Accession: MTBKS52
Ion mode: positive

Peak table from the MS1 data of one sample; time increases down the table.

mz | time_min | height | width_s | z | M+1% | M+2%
490.459 | 14.64 | 9.1e0 | 6 | - | - | -
505.262 | 14.65 | 1.9e1 | 7 | - | - | -
552.567 | 14.65 | 1.3e1 | 5 | - | - | -
138.981 | 14.65 | 1.0e1 | 6 | - | - | -
595.568 | 14.65 | 4.1e0 | 3 | - | - | -
113.020 | 14.65 | 2.6e1 | 3 | - | - | -
506.487 | 14.65 | 1.1e1 | 5 | - | - | -
600.547 | 14.65 | 1.1e1 | 3 | - | - | -
566.566 | 14.65 | 9.3e0 | 6 | - | - | -
715.198 | 14.65 | 9.1e0 | 3 | - | - | -
125.970 | 14.65 | 7.7e0 | 4 | - | - | -
676.695 | 14.65 | 4.1e0 | 4 | - | - | -
100.961 | 14.66 | 9.1e0 | 7 | - | - | -
290.611 | 14.66 | 8.1e0 | 4 | - | - | -
526.450 | 14.66 | 7.1e0 | 5 | - | - | -
436.353 | 14.66 | 6.1e0 | 4 | - | - | -
508.482 | 14.68 | 1.2e1 | 3 | - | - | -
180.973 | 14.69 | 3.0e0 | 5 | - | - | -
448.268 | 14.71 | 1.5e1 | 3 | - | - | -
314.272 | 14.71 | 9.1e0 | 4 | - | - | -
494.820 | 14.71 | 7.1e0 | 6 | - | - | -
633.624 | 14.71 | 6.1e0 | 5 | - | - | -
187.979 | 14.71 | 5.1e0 | 4 | - | - | -
520.489 | 14.71 | 1.6e1 | 4 | - | - | -
137.971 | 14.71 | 8.1e0 | 8 | - | - | -
521.484 | 14.71 | 7.1e0 | 3 | - | - | -
156.990 | 14.71 | 7.1e0 | 6 | - | - | -
510.510 | 14.72 | 9.1e0 | 4 | - | - | -
626.607 | 14.72 | 9.0e0 | 3 | - | - | -
117.964 | 14.72 | 8.1e0 | 8 | - | - | -
505.269 | 14.73 | 2.5e1 | 5 | - | - | -
466.445 | 14.73 | 1.1e1 | 5 | - | - | -
680.686 | 14.73 | 7.1e0 | 9 | - | - | -
928.251 | 14.73 | 7.1e0 | 3 | - | - | -
541.196 | 14.74 | 1.9e1 | 5 | - | - | -
352.325 | 14.74 | 6.1e0 | 5 | - | - | -
536.518 | 14.75 | 1.6e1 | 5 | - | - | -
659.646 | 14.75 | 4.1e0 | 3 | - | - | -
537.191 | 14.75 | 4.1e0 | 4 | - | - | -
517.490 | 14.75 | 4.1e0 | 4 | - | - | -
540.567 | 14.76 | 1.1e1 | 5 | - | - | -
113.970 | 14.76 | 8.1e0 | 4 | - | - | -
505.261 | 14.76 | 2.1e1 | 13 | - | - | -
539.199 | 14.77 | 2.1e1 | 10 | - | - | -
311.270 | 14.77 | 1.7e1 | 6 | - | - | -
114.015 | 14.77 | 1.1e1 | 5 | - | - | -
662.664 | 14.77 | 6.1e0 | 5 | - | - | -
605.602 | 14.77 | 5.1e0 | 5 | - | - | -
576.559 | 14.78 | 1.3e1 | 9 | - | - | -
165.998 | 14.78 | 1.2e1 | 3 | - | - | -
125.970 | 14.78 | 6.6e0 | 5 | - | - | -
110.518 | 14.78 | 5.1e0 | 3 | - | - | -
313.286 | 14.79 | 2.8e1 | 2 | - | - | -
548.536 | 14.79 | 1.1e1 | 8 | - | - | -
549.533 | 14.79 | 9.1e0 | 4 | - | - | -
295.889 | 14.79 | 6.1e0 | 5 | - | - | -
291.903 | 14.81 | 9.1e0 | 6 | - | - | -
102.508 | 14.82 | 7.1e0 | 4 | - | - | -
110.018 | 14.82 | 1.4e1 | 5 | - | - | -
506.482 | 14.83 | 1.4e1 | 6 | - | - | -
566.558 | 14.83 | 1.1e1 | 2 | - | - | -
391.831 | 14.83 | 8.1e0 | 5 | - | - | -
581.582 | 14.83 | 7.7e0 | 3 | - | - | -
282.284 | 14.84 | 2.6e1 | 5 | - | - | -
522.523 | 14.84 | 1.6e1 | 5 | - | - | -
618.599 | 14.84 | 1.0e1 | 6 | - | - | -
578.575 | 14.85 | 1.6e1 | 11 | - | - | -
186.982 | 14.86 | 3.6e1 | 5 | - | - | -
520.495 | 14.86 | 2.0e1 | 9 | - | - | -
117.962 | 14.86 | 1.0e1 | 4 | - | - | -
660.647 | 14.86 | 8.1e0 | 6 | - | - | -
589.547 | 14.86 | 7.1e0 | 3 | - | - | -
588.559 | 14.87 | 9.1e0 | 3 | - | - | -
494.485 | 14.87 | 1.8e1 | 3 | - | - | -
111.627 | 14.87 | 4.1e0 | 4 | - | - | -
270.102 | 14.88 | 1.3e1 | 5 | - | - | -
448.262 | 14.88 | 1.1e1 | 6 | - | - | -
102.129 | 14.88 | 1.0e1 | 4 | - | - | -
295.901 | 14.88 | 9.1e0 | 4 | - | - | -
154.976 | 14.88 | 9.1e0 | 7 | - | - | -
453.797 | 14.89 | 1.3e1 | 6 | - | - | -
186.000 | 14.89 | 7.1e0 | 4 | - | - | -
547.499 | 14.89 | 4.4e0 | 2 | - | - | -
522.503 | 14.90 | 1.5e1 | 4 | - | - | -
112.964 | 14.90 | 7.7e0 | 4 | - | - | -
100.015 | 14.91 | 2.4e1 | 6 | - | - | -
158.968 | 14.91 | 1.7e1 | 5 | - | - | -
102.092 | 14.91 | 1.1e1 | 3 | - | - | -
149.029 | 14.91 | 7.1e0 | 7 | - | - | -
240.896 | 14.91 | 5.1e0 | 4 | - | - | -
582.625 | 14.92 | 9.1e0 | 6 | - | - | -
482.468 | 14.93 | 1.5e1 | 5 | - | - | -
560.516 | 14.94 | 1.8e1 | 7 | - | - | -
648.652 | 14.94 | 1.2e1 | 5 | - | - | -
549.506 | 14.94 | 1.1e1 | 5 | - | - | -
167.993 | 14.94 | 8.1e0 | 5 | - | - | -
125.974 | 14.96 | 9.8e0 | 6 | - | - | -
154.966 | 14.96 | 8.1e0 | 4 | - | - | -
540.193 | 14.96 | 6.1e0 | 3 | - | - | -
100.960 | 14.97 | 1.1e1 | 2 | - | - | -
